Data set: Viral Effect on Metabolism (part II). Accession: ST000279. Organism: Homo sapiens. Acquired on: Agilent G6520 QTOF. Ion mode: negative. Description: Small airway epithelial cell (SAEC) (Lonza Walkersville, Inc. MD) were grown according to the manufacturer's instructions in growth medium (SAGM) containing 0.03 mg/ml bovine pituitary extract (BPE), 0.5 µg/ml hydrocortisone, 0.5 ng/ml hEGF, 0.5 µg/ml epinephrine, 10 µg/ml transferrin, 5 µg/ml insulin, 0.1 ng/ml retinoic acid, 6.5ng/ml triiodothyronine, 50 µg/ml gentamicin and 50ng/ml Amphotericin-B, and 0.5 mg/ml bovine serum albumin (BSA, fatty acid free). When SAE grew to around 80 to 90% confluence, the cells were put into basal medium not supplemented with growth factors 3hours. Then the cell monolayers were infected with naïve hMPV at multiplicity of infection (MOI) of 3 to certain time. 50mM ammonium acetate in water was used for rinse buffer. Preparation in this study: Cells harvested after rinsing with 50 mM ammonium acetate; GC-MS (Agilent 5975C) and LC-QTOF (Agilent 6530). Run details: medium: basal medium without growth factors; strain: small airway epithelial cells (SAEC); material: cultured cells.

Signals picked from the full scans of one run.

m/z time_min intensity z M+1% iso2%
263.041 15.42 1.7e3 - - -
955.978 15.42 1.2e3 - - -
271.079 15.43 2.2e3 - - -
273.240 15.43 1.8e3 - - -
436.283 15.43 1.6e3 - - -
241.108 15.43 1.6e3 - - -
345.010 15.45 1.6e3 - - -
211.065 15.47 1.5e3 - - -
540.313 15.47 1.3e3 - - -
288.975 15.48 2.1e3 - - -
423.324 15.48 1.7e3 - - -
563.353 15.48 1.6e3 - - -
194.985 15.48 1.5e3 - - -
637.349 15.48 1.4e3 - - -
325.177 15.48 1.3e3 - - -
460.303 15.50 2.3e3 - - -
161.046 15.50 2.2e3 - - -
211.060 15.50 1.7e3 - - -
277.059 15.50 1.5e3 - - -
235.110 15.50 1.5e3 - - -
221.027 15.50 1.4e3 - - -
369.103 15.50 1.4e3 - - -
625.398 15.52 1.9e3 - - -
230.993 15.52 1.7e3 - - -
505.281 15.52 1.2e3 - - -
217.103 15.53 1.9e3 - - -
191.056 15.53 1.7e3 - - -
189.076 15.53 1.3e3 - - -
272.154 15.53 1.3e3 - - -
451.306 15.55 1.3e3 - - -
460.309 15.57 2.0e3 - - -
263.103 15.57 1.4e3 - - -
145.046 15.57 1.3e3 - - -
325.171 15.58 1.5e3 - - -
429.265 15.60 1.2e3 - - -
73.030 15.62 1.9e3 - - -
431.273 15.63 1.6e3 - - -
194.987 15.63 1.4e3 - - -
365.106 15.63 1.4e3 - - -
492.329 15.63 1.3e3 - - -
